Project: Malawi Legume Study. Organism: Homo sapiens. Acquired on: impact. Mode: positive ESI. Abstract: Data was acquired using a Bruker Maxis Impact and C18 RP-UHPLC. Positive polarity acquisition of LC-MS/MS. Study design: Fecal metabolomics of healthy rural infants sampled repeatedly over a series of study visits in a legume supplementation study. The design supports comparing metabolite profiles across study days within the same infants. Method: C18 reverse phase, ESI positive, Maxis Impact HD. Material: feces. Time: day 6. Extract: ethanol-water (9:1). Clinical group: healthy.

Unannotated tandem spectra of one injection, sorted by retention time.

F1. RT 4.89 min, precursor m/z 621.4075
[245.9347 29]
[247.9290 34]
[287.9447 23]
[331.9459 17]
[393.9665 21]
[475.9849 21]
[477.9853 30]
[539.9967 64]
[558.0102 27]
[621.4077 100]

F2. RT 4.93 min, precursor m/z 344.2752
[85.0260 21]
[144.0978 10]
[146.0921 9]
[163.0061 11]
[183.1759 9]
[237.9895 9]
[276.9789 9]
[296.0952 9]
[302.1316 10]
[344.2721 100]

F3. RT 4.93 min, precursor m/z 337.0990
[172.0193 5]
[263.0045 6]
[273.0884 7]
[306.6677 9]
[308.1223 6]
[315.6693 9]
[331.0662 6]
[335.1740 7]
[335.2137 12]
[337.1021 100]

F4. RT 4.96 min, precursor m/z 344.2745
[77.0035 9]
[85.0271 40]
[94.0395 8]
[144.0949 10]
[240.2350 7]
[307.6752 8]
[320.9761 5]
[323.9653 6]
[326.2450 5]
[344.2737 100]

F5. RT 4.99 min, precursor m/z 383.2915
[97.1027 81]
[165.1523 100]
[179.0130 97]
[181.1157 84]
[228.0927 97]
[246.9339 84]
[266.0651 94]
[293.2059 88]
[318.1053 94]
[344.0004 94]

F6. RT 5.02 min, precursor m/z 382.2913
[83.0871 9]
[85.0242 16]
[109.1046 13]
[137.1301 11]
[210.0921 9]
[267.1506 10]
[291.1111 9]
[348.0239 9]
[377.8757 9]
[382.2906 100]

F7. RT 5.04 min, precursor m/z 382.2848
[85.0261 100]
[94.0286 87]
[109.0982 78]
[124.0830 82]
[176.0291 89]
[246.1345 64]
[305.1529 76]
[317.1577 64]
[331.1690 91]
[368.0908 78]

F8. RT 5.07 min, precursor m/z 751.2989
[270.8418 10]
[437.1871 100]
[437.9788 9]
[438.1869 21]
[439.2183 10]
[458.0493 10]
[479.8932 11]
[482.2175 14]
[589.0548 11]
[620.5201 9]

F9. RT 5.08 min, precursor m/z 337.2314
[119.0842 29]
[120.9869 24]
[168.9755 24]
[173.0983 30]
[232.9773 24]
[243.0275 29]
[243.8667 33]
[335.1789 35]
[335.2325 29]
[337.2342 100]

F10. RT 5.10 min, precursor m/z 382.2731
[83.0846 98]
[123.1155 91]
[161.1331 79]
[213.1565 100]
[303.1154 74]
[309.1086 81]
[313.2097 79]
[335.0550 68]
[367.3696 87]
[368.6733 96]

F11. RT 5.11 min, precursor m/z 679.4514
[133.0836 12]
[136.0660 11]
[155.0132 9]
[293.3292 10]
[325.9291 9]
[545.0791 10]
[616.5986 12]
[617.3314 9]
[637.0376 9]
[679.4507 100]

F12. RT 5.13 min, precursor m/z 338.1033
[155.0064 33]
[185.9858 29]
[207.1103 31]
[221.1097 30]
[243.0501 36]
[279.1054 36]
[303.0553 34]
[311.2332 36]
[313.2061 29]
[338.1052 100]

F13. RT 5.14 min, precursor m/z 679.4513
[117.0615 2]
[133.0831 2]
[153.0493 2]
[244.1884 3]
[357.1831 3]
[361.1177 2]
[390.0614 2]
[585.2897 2]
[677.4748 3]
[679.4501 100]

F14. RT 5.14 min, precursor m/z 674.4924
[117.0870 61]
[133.0867 100]
[166.0859 42]
[175.1258 69]
[188.0866 44]
[332.0506 44]
[448.7749 43]
[452.0503 47]
[656.3033 47]
[657.4794 53]

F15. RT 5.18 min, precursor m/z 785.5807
[161.1291 3]
[175.1454 4]
[195.1349 3]
[275.1946 3]
[339.2618 3]
[357.2734 100]
[358.2769 26]
[359.2797 3]
[375.2828 14]
[376.2865 4]

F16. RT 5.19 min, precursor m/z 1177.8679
[275.1957 3]
[339.2625 3]
[357.2733 100]
[358.2769 25]
[359.2795 3]
[375.2831 10]
[376.2862 3]
[785.5793 31]
[786.5842 16]
[787.5899 4]

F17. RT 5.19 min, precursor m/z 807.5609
[357.2731 52]
[358.2776 13]
[415.2754 100]
[416.2804 27]
[431.2400 11]
[433.2851 27]
[434.2902 9]
[449.2494 26]
[450.2516 7]
[805.5250 8]

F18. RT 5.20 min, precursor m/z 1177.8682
[247.1660 2]
[275.1956 2]
[339.2621 3]
[357.2739 100]
[358.2766 27]
[359.2809 3]
[375.2847 9]
[785.5800 25]
[786.5856 13]
[787.5870 3]

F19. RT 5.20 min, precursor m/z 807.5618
[357.2728 35]
[358.2758 14]
[415.2757 100]
[416.2780 25]
[431.2417 9]
[433.2856 28]
[434.2895 9]
[449.2508 22]
[805.5159 7]
[807.5678 5]

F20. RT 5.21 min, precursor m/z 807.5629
[357.2735 18]
[358.2730 6]
[375.2930 4]
[415.2758 100]
[416.2811 30]
[417.2767 4]
[431.2395 5]
[433.2863 31]
[434.2876 9]
[449.2494 11]

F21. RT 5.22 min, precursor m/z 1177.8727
[357.2740 100]
[358.2745 26]
[359.2823 7]
[375.2885 14]
[750.5563 4]
[768.5687 4]
[785.5170 4]
[785.5806 45]
[786.5867 14]
[787.5945 8]

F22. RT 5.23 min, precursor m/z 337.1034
[96.0887 6]
[180.9757 4]
[188.0200 5]
[236.1359 5]
[254.1175 5]
[254.1987 5]
[331.2101 6]
[335.1393 5]
[335.1919 9]
[337.0993 100]

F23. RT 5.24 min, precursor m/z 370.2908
[85.0266 51]
[131.0845 9]
[144.1042 9]
[197.0610 12]
[223.9566 9]
[246.1496 11]
[251.0832 11]
[277.3049 9]
[356.2077 19]
[370.2920 100]

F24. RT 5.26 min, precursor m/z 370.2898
[83.0830 11]
[85.0274 30]
[138.9874 11]
[212.0488 12]
[251.9593 11]
[268.2593 40]
[285.9498 11]
[297.9907 12]
[368.2885 12]
[370.2858 100]

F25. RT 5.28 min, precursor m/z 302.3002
[84.0793 11]
[173.1114 15]
[202.0307 9]
[229.0220 11]
[249.7995 9]
[270.2292 11]
[275.9351 11]
[286.0768 11]
[300.3067 12]
[302.3026 100]

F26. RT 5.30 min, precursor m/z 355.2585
[109.1035 13]
[119.0855 18]
[145.0959 21]
[189.1602 14]
[199.0502 12]
[201.1599 23]
[274.0096 14]
[326.1641 16]
[337.2555 12]
[355.2555 100]

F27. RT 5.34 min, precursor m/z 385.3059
[81.0735 15]
[113.0931 17]
[159.1118 16]
[187.1464 20]
[227.1768 23]
[349.2766 35]
[365.3096 19]
[367.2915 100]
[383.3241 64]
[385.3095 52]

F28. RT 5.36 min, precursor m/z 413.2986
[133.0624 84]
[161.1302 15]
[199.1456 21]
[281.1320 36]
[287.2019 19]
[395.2876 100]
[396.2932 35]
[397.3010 49]
[398.3032 19]
[413.2984 54]

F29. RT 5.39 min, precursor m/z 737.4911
[118.0706 11]
[144.0686 11]
[183.1001 9]
[184.0699 9]
[303.1713 9]
[371.1652 9]
[378.2564 9]
[553.1814 13]
[572.2786 8]
[737.4913 100]

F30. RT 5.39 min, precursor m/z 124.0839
[84.9576 5]
[90.9464 8]
[100.9354 7]
[108.9527 7]
[124.0849 100]

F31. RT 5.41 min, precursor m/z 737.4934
[168.1037 3]
[184.0724 6]
[210.1078 3]
[222.0321 4]
[616.3547 3]
[627.4480 3]
[646.9691 3]
[675.5907 3]
[735.6921 3]
[737.4930 100]

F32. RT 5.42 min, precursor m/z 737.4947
[144.0769 4]
[173.0510 3]
[184.0700 4]
[228.1699 3]
[388.0560 3]
[629.4655 4]
[697.3478 3]
[734.5674 3]
[734.6467 3]
[737.4931 100]

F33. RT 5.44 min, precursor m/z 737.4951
[117.0873 2]
[185.0760 4]
[388.1279 2]
[579.5238 3]
[612.8971 2]
[628.3681 3]
[713.9576 2]
[723.4769 3]
[733.5247 3]
[737.4952 100]

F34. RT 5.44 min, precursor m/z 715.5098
[117.0899 100]
[133.1002 12]
[156.0628 13]
[175.1314 11]
[233.1727 31]
[292.2243 12]
[349.2540 13]
[407.2714 14]
[435.1734 11]
[565.7059 15]

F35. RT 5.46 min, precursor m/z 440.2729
[97.1029 3]
[299.2537 100]
[300.2617 17]
[301.2620 5]
[371.1650 4]
[400.1783 4]
[412.7162 4]
[437.3405 7]
[438.3081 6]
[438.3456 10]

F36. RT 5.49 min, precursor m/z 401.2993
[133.0615 22]
[171.1152 9]
[213.1648 8]
[254.1953 10]
[303.1836 8]
[337.2485 17]
[383.2890 100]
[384.2926 36]
[399.2896 9]
[401.2960 57]

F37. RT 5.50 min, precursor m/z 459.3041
[294.0840 9]
[302.1194 11]
[389.0808 14]
[401.1954 12]
[405.1637 9]
[419.2095 14]
[438.2251 11]
[441.9999 10]
[457.7403 12]
[459.3043 100]

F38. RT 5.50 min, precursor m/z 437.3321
[119.0858 14]
[185.1308 32]
[289.2153 17]
[299.2554 100]
[383.2108 15]
[383.2879 69]
[384.2967 50]
[401.3019 30]
[402.3065 18]
[422.2604 24]

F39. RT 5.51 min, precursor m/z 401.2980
[133.0574 27]
[142.9357 15]
[211.1434 22]
[215.1695 16]
[239.1737 13]
[268.2213 14]
[337.2473 21]
[383.2903 100]
[384.2895 36]
[401.2934 90]

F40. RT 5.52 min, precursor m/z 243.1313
[85.0269 6]
[98.9743 5]
[178.9492 5]
[195.0550 5]
[215.0206 5]
[227.9843 6]
[229.1294 6]
[231.0100 7]
[237.1003 6]
[243.1319 100]

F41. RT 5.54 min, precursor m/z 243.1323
[84.0866 4]
[143.9734 6]
[158.9903 5]
[173.9849 7]
[175.0373 5]
[183.0358 6]
[194.9515 5]
[228.2208 5]
[243.1334 100]

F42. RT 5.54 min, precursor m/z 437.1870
[235.0230 14]
[237.0630 11]
[299.1924 12]
[299.2583 100]
[300.2642 17]
[368.9930 12]
[379.2375 16]
[422.2628 24]
[435.3435 14]
[437.1841 72]

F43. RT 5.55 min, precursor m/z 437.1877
[83.0835 11]
[85.0174 10]
[155.0079 14]
[158.0901 19]
[192.9392 11]
[198.0532 15]
[258.0015 10]
[299.2540 100]
[300.2494 12]
[437.1888 39]

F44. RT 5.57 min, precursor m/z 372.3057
[84.9940 5]
[85.0278 31]
[175.1166 4]
[193.1227 4]
[266.9462 3]
[268.0269 4]
[268.2767 4]
[355.2569 5]
[370.2895 20]
[372.3069 100]

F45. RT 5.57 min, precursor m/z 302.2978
[93.0687 6]
[252.2692 14]
[253.2685 10]
[264.2594 10]
[282.2735 100]
[283.2798 48]
[284.2924 13]
[285.2881 5]
[300.2871 7]
[302.3014 11]

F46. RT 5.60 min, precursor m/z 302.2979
[95.0831 8]
[97.1054 5]
[252.2626 16]
[254.2807 9]
[264.2647 13]
[265.2650 6]
[282.2738 100]
[283.2804 38]
[284.2872 22]
[302.3024 28]

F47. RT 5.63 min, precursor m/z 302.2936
[82.0641 6]
[83.0839 8]
[93.0697 5]
[252.2683 9]
[254.2813 6]
[264.2668 12]
[282.2768 100]
[283.2778 38]
[284.2888 11]
[285.2964 7]

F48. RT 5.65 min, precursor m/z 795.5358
[199.0744 6]
[251.0685 6]
[259.9690 5]
[359.1469 5]
[429.2301 5]
[539.5296 6]
[672.0573 6]
[746.6437 5]
[772.1315 6]
[795.5339 100]

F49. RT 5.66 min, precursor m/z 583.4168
[162.0558 7]
[293.1758 19]
[311.1857 54]
[312.1913 8]
[329.1965 72]
[330.2043 7]
[347.2037 30]
[347.2675 5]
[348.2116 11]
[583.4156 100]

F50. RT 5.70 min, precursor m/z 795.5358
[166.0994 2]
[288.9469 2]
[389.9747 3]
[416.2946 3]
[443.2151 2]
[459.1555 2]
[494.2369 2]
[728.8647 2]
[774.2721 2]
[795.5356 100]

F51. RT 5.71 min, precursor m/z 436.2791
[109.0984 16]
[137.0928 18]
[154.9428 16]
[173.0185 16]
[247.0104 16]
[268.2586 18]
[299.2523 100]
[328.6867 17]
[377.3004 19]
[436.2770 90]

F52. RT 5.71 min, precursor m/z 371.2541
[85.0267 100]
[86.0312 13]
[109.1026 18]
[145.1004 12]
[227.1780 13]
[235.1635 25]
[268.2595 12]
[313.2371 26]
[355.2589 13]
[371.2487 40]

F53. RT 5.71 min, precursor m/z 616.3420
[188.0862 30]
[289.9445 20]
[310.9398 19]
[313.2690 100]
[314.2757 19]
[393.9682 29]
[532.3010 22]
[539.9977 24]
[598.3468 20]
[616.3394 50]

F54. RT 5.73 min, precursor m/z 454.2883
[99.1065 7]
[241.7472 7]
[313.2725 100]
[314.2712 32]
[315.2847 11]
[331.0453 7]
[342.8910 8]
[403.0906 7]
[452.2227 8]
[454.2853 9]

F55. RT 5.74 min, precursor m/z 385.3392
[85.0262 10]
[133.0627 100]
[156.9837 10]
[163.1449 9]
[249.1532 11]
[252.1317 9]
[267.9362 10]
[321.1114 9]
[368.3058 11]
[385.3383 10]

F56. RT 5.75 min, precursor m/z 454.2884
[179.1708 5]
[275.2587 6]
[311.2556 7]
[313.2720 100]
[314.2717 19]
[315.2795 9]
[341.9817 5]
[406.7213 5]
[423.1130 5]
[446.2076 16]

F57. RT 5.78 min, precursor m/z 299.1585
[81.0684 9]
[99.0423 10]
[107.0615 9]
[229.9528 8]
[245.0774 9]
[270.2816 10]
[282.2768 64]
[283.2772 12]
[284.3023 8]
[299.1589 100]

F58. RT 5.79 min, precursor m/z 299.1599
[83.0821 5]
[109.0998 7]
[178.0105 5]
[197.0148 5]
[197.9782 7]
[233.2252 5]
[241.1994 5]
[270.2798 22]
[282.2748 18]
[299.1596 100]

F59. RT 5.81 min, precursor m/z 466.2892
[184.0690 10]
[227.1199 10]
[325.2691 100]
[326.2714 18]
[379.2328 11]
[405.2397 11]
[426.0233 17]
[448.2747 19]
[464.1045 10]
[466.2864 57]

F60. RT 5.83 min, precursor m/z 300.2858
[80.9494 9]
[86.0580 9]
[109.1008 10]
[189.0609 9]
[252.2647 9]
[270.2806 11]
[282.2707 51]
[283.2790 14]
[284.2971 36]
[300.2860 100]

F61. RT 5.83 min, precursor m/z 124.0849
[85.0209 4]
[96.0410 5]
[122.0258 5]
[124.0843 100]

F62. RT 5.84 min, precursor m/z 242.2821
[84.9562 6]
[160.9656 13]
[174.0559 5]
[183.0949 7]
[186.9635 5]
[238.0411 6]
[242.2802 100]

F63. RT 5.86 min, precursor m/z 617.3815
[89.0599 25]
[125.9931 21]
[243.9385 34]
[247.9341 27]
[285.9504 24]
[333.9424 19]
[455.9833 28]
[539.9957 72]
[558.0110 27]
[617.3795 100]

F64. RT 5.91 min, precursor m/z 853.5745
[117.0901 7]
[136.8948 7]
[222.0639 7]
[275.0658 8]
[372.1684 8]
[402.3401 9]
[415.2655 7]
[763.9598 7]
[850.6106 7]
[853.5786 100]

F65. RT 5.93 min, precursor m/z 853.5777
[98.9871 3]
[184.0610 4]
[257.2519 3]
[338.0495 3]
[464.1695 3]
[469.0011 3]
[486.8101 3]
[563.3870 3]
[844.7789 4]
[853.5748 100]

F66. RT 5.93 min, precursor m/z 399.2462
[85.0310 16]
[101.0919 18]
[133.0561 11]
[139.1457 10]
[199.0690 85]
[255.1338 11]
[299.1599 100]
[301.1666 15]
[397.2894 19]
[399.2403 61]

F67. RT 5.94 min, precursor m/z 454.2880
[216.0606 6]
[282.2721 7]
[313.2714 100]
[314.2736 21]
[315.2740 2]
[393.2375 8]
[394.2338 2]
[436.2794 18]
[437.2818 3]
[454.2882 33]

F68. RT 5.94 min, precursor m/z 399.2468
[101.0932 33]
[124.9993 6]
[143.0103 7]
[199.0710 70]
[299.1599 100]
[343.1836 6]
[347.9711 5]
[397.2888 50]
[397.3876 7]
[399.2431 71]

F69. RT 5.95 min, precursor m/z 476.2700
[194.9997 10]
[201.1787 9]
[285.2455 10]
[313.2699 16]
[339.2881 68]
[394.1078 10]
[433.2236 44]
[473.3002 12]
[474.3517 12]
[476.2698 100]

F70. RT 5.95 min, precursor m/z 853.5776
[313.2743 6]
[314.2793 6]
[392.0363 5]
[421.2340 11]
[454.2871 11]
[501.0106 5]
[575.1854 4]
[760.5746 4]
[847.7056 4]
[853.5760 100]

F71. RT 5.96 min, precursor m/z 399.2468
[85.0262 25]
[101.0960 22]
[187.0223 6]
[189.1606 8]
[199.0706 86]
[299.1601 100]
[356.2010 7]
[397.2424 7]
[397.2898 62]
[399.2458 48]

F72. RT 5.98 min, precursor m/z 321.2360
[95.0856 8]
[103.0506 4]
[111.1154 6]
[121.0625 80]
[122.0648 7]
[138.0901 30]
[199.1606 5]
[263.2313 6]
[304.2650 5]
[321.2355 100]

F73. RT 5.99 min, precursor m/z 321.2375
[93.0674 41]
[109.0986 30]
[121.0630 100]
[122.0691 21]
[135.1129 18]
[138.0903 39]
[139.0966 22]
[261.2279 23]
[319.2198 22]
[321.2355 96]

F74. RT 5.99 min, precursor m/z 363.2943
[153.1670 4]
[180.1193 3]
[197.0131 4]
[211.1481 4]
[286.0923 4]
[329.1321 5]
[343.2195 9]
[356.9180 3]
[361.2245 4]
[363.2923 100]

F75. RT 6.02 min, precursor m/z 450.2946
[81.0675 7]
[278.2850 35]
[279.2851 11]
[282.2814 20]
[296.2943 9]
[313.2678 100]
[393.2360 12]
[432.3713 9]
[436.2856 20]
[450.2935 76]

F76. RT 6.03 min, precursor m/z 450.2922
[155.0088 6]
[173.0193 11]
[198.0486 8]
[278.2819 38]
[296.2924 9]
[313.2711 100]
[376.2575 5]
[432.2821 7]
[436.2779 6]
[450.2933 98]

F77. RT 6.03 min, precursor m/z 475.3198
[85.0298 11]
[165.0885 11]
[313.2728 50]
[415.2160 11]
[432.2008 11]
[433.1883 20]
[433.2243 100]
[434.2318 17]
[472.3500 12]
[475.3217 28]

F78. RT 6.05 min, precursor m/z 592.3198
[180.0997 36]
[273.1530 8]
[299.1325 15]
[300.1406 7]
[301.1514 100]
[302.1588 17]
[303.1659 20]
[304.1703 13]
[466.2301 12]
[592.3168 14]

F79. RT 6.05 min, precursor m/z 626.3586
[245.9341 11]
[247.9283 16]
[339.2823 25]
[476.9951 15]
[540.9965 16]
[572.3211 29]
[623.0229 100]
[623.3166 18]
[624.0345 11]
[626.3596 24]

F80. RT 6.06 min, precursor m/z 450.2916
[95.0836 12]
[156.0170 10]
[278.2809 68]
[279.2878 17]
[282.2742 12]
[296.2889 16]
[313.2271 16]
[313.2687 82]
[356.7310 10]
[450.2939 100]

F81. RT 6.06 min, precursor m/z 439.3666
[116.0661 11]
[158.0910 8]
[172.0441 9]
[175.1163 10]
[194.2163 8]
[297.2185 8]
[299.2530 38]
[313.1691 9]
[421.2840 8]
[439.3604 100]

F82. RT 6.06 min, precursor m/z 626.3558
[220.0372 13]
[241.9415 12]
[289.9419 12]
[540.0016 12]
[541.0074 27]
[542.3234 19]
[572.3287 17]
[623.0262 100]
[623.3163 18]
[624.0333 38]

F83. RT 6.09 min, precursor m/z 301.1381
[97.0978 5]
[164.1429 3]
[175.1445 3]
[222.9004 3]
[242.2756 4]
[245.0721 5]
[249.1032 3]
[278.0150 3]
[278.1147 4]
[301.1396 100]

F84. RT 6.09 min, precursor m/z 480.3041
[165.0897 6]
[248.2490 6]
[339.2855 100]
[340.2956 17]
[341.2951 6]
[419.2614 10]
[462.3006 17]
[463.3094 9]
[477.2679 8]
[480.2991 41]

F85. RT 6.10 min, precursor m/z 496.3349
[104.1067 25]
[124.9981 13]
[167.9769 6]
[184.0719 100]
[264.8810 6]
[313.2480 8]
[313.2704 15]
[314.2737 10]
[394.7184 6]
[496.3338 92]

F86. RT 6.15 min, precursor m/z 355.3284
[86.0939 12]
[128.1057 11]
[133.1007 2]
[145.1317 43]
[161.1309 4]
[213.0044 3]
[275.0018 2]
[313.2138 2]
[332.3039 5]
[355.3276 100]

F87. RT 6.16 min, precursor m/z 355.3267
[120.0677 9]
[128.1068 35]
[137.1321 7]
[145.1317 78]
[146.1317 10]
[185.1322 7]
[247.1633 8]
[296.2975 10]
[312.1005 7]
[355.3309 100]

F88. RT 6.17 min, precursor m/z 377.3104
[112.0896 7]
[121.0356 11]
[126.0494 5]
[177.1294 5]
[232.8791 5]
[277.0926 7]
[289.2142 7]
[316.9321 5]
[346.2295 6]
[377.3109 100]

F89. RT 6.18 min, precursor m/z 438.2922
[266.2887 26]
[284.2935 6]
[285.2908 10]
[299.2603 8]
[364.2566 7]
[395.2551 6]
[407.1853 6]
[422.2489 6]
[436.2763 6]
[438.2943 100]

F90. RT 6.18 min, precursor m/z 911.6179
[86.0968 5]
[152.0751 6]
[293.2038 5]
[333.0338 5]
[443.2892 6]
[499.7025 5]
[601.2107 5]
[686.6622 5]
[898.2646 5]
[911.6169 100]

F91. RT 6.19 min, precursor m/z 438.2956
[89.0592 6]
[155.0081 10]
[198.0516 7]
[266.2819 55]
[267.2911 7]
[284.2877 8]
[299.2541 11]
[395.2668 6]
[421.2823 6]
[438.2930 100]

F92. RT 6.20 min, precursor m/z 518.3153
[99.0804 9]
[104.1054 22]
[125.0327 10]
[184.0747 14]
[226.9559 13]
[313.2696 13]
[459.2435 56]
[515.3078 17]
[515.8184 10]
[518.3182 100]

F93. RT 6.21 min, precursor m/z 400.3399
[85.0264 21]
[97.0995 6]
[193.0397 6]
[235.1683 6]
[296.2569 6]
[341.2639 12]
[365.0725 6]
[382.1988 7]
[398.3212 16]
[400.3381 100]

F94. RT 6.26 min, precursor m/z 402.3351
[85.0267 23]
[118.0831 5]
[121.0609 12]
[136.9295 7]
[283.2650 7]
[339.2145 4]
[382.3297 7]
[400.2072 5]
[400.3368 100]
[402.3320 26]

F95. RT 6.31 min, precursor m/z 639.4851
[321.2090 19]
[322.2065 5]
[337.1039 5]
[339.2169 95]
[340.2238 18]
[357.2294 89]
[358.2372 15]
[375.2389 49]
[376.2405 6]
[639.4807 100]

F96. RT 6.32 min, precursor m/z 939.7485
[321.2077 9]
[339.2182 36]
[340.2216 7]
[345.2351 21]
[357.2290 43]
[358.2314 8]
[375.2388 20]
[639.4832 100]
[640.4869 40]
[641.4895 10]

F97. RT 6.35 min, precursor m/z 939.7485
[321.2077 9]
[339.2182 36]
[340.2221 7]
[345.2355 20]
[357.2287 45]
[358.2324 8]
[375.2393 21]
[639.4834 100]
[640.4869 38]
[641.4884 8]

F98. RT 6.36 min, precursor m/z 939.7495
[321.2076 5]
[339.2185 35]
[340.2222 7]
[345.2349 9]
[357.2295 41]
[358.2329 10]
[375.2384 18]
[639.4828 100]
[640.4874 38]
[641.4874 9]

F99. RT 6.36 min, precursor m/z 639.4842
[321.2079 18]
[337.1048 4]
[339.2191 100]
[340.2220 19]
[357.2289 84]
[358.2327 18]
[359.2378 6]
[375.2401 44]
[376.2458 7]
[639.4846 80]

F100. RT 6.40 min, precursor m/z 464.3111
[142.0259 7]
[165.0910 5]
[284.3056 5]
[285.2194 5]
[292.3023 26]
[310.3080 7]
[325.2755 6]
[359.1855 5]
[462.2979 7]
[464.3094 100]
